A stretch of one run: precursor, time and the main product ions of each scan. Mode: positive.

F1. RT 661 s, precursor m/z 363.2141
327.3718 / 100
309.3323 / 59
345.3503 / 55
267.3121 / 27
297.3218 / 20
291.3235 / 17
281.3088 / 16
269.3158 / 14
121.1542 / 10
241.2833 / 7
249.2749 / 7
279.2982 / 7
251.2994 / 7
315.3117 / 7
299.3307 / 6
223.2283 / 5
225.2429 / 5
263.3102 / 5
335.3342 / 5
209.2229 / 4
239.2298 / 4
187.2087 / 4

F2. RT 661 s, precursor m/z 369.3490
243.2595 / 100
161.1651 / 76
259.3023 / 74
233.2726 / 66
257.2815 / 64
147.1432 / 58
135.1675 / 57
189.1940 / 53
215.2267 / 52
203.1916 / 48
175.1588 / 45
149.1962 / 37
229.2400 / 35
351.3247 / 29
219.2197 / 29
217.2333 / 26
205.2127 / 23
163.1674 / 22
245.3010 / 20
201.1669 / 19
285.3330 / 17
261.3300 / 15

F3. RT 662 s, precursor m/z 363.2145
327.3290 / 100
309.3098 / 58
345.3669 / 57
267.3040 / 25
297.3002 / 19
291.3268 / 17
281.2892 / 17
269.2782 / 14
121.1475 / 10
251.2681 / 10
241.2307 / 8
279.3254 / 8
249.3002 / 8
315.3178 / 7
223.1772 / 6
299.3438 / 5
285.3057 / 5
225.2203 / 5
209.1714 / 5
263.2262 / 5
335.2949 / 4
239.2915 / 4

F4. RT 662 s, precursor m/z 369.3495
243.2745 / 100
161.1584 / 80
233.2910 / 66
257.2948 / 64
135.1806 / 60
203.2240 / 57
189.2014 / 53
147.1665 / 51
215.2431 / 48
175.1692 / 43
229.2352 / 34
149.1913 / 34
351.2621 / 34
313.3886 / 26
217.2310 / 24
352.2519 / 22
201.1440 / 22
163.1636 / 21
205.2371 / 20
245.2963 / 18
121.1642 / 17
133.1508 / 14

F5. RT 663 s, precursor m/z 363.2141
327.2904 / 100
309.2806 / 66
345.3104 / 58
267.2569 / 28
297.2852 / 22
291.2568 / 20
281.2543 / 18
269.2552 / 15
121.1096 / 12
249.2380 / 9
251.2506 / 8
279.2611 / 8
315.2749 / 8
241.2090 / 7
223.1846 / 7
299.2642 / 6
285.2298 / 6
225.1882 / 5
263.2032 / 5
209.1425 / 4
239.2027 / 4
147.1412 / 4

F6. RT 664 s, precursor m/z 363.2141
327.2673 / 100
309.2664 / 60
345.2844 / 57
267.2439 / 25
297.2653 / 20
291.2489 / 18
281.2413 / 15
269.2578 / 14
121.0891 / 12
279.2419 / 9
251.1949 / 9
241.2172 / 8
249.1860 / 8
315.2752 / 7
299.2936 / 6
285.2486 / 5
225.2116 / 5
223.1276 / 5
239.1740 / 5
147.0833 / 5
209.1597 / 5
243.2122 / 5

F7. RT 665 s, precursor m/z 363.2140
327.2938 / 100
309.2835 / 60
345.3157 / 55
267.2631 / 28
297.3096 / 20
291.2575 / 17
281.2654 / 16
269.2806 / 14
121.1188 / 11
315.2714 / 8
279.2943 / 8
249.2469 / 8
251.2489 / 7
241.2244 / 7
299.2648 / 6
225.2146 / 6
223.2054 / 6
285.2884 / 5
209.1696 / 4
263.2771 / 4
201.1254 / 4
187.1250 / 4

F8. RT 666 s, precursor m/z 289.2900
107.1313 / 100
261.2249 / 3

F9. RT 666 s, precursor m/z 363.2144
327.2557 / 100
309.2558 / 66
345.3037 / 55
267.2186 / 28
297.2592 / 22
300.3750 / 18
291.2450 / 18
281.2281 / 17
269.2327 / 16
121.1180 / 12
315.2775 / 9
279.1892 / 9
251.1967 / 8
249.2031 / 8
241.2104 / 8
344.6794 / 7
299.2714 / 6
239.2061 / 5
285.2483 / 5
223.0870 / 5
147.1651 / 5
225.1686 / 4

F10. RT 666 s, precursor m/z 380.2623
210.0470 / 100
280.1887 / 27
167.0227 / 24
279.2159 / 22
209.0638 / 19
181.0344 / 9
138.9760 / 8
152.9888 / 4
362.3086 / 3
120.9912 / 3
336.2823 / 3
135.0330 / 2
183.0145 / 2

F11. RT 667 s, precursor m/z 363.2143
327.3418 / 100
309.2906 / 60
345.3112 / 59
267.2594 / 31
297.3121 / 23
291.2686 / 18
281.2983 / 16
269.2987 / 12
121.1288 / 11
251.2474 / 10
249.2573 / 9
279.3034 / 9
241.2333 / 7
299.3205 / 7
315.3243 / 6
263.2599 / 6
285.3232 / 5
225.2256 / 5
239.2528 / 5
223.2334 / 4
209.1621 / 4
147.1502 / 4

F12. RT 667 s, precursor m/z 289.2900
106.1409 / 100
270.3919 / 50
88.1238 / 28
271.3726 / 14
107.1112 / 8
102.1636 / 4
244.3411 / 3
89.1385 / 2

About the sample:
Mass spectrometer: LTQ Orbitrap Velos (Thermo Scientific)
Run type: pooled QC
Study: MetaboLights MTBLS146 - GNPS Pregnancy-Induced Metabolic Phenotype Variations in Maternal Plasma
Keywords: Homo sapiens
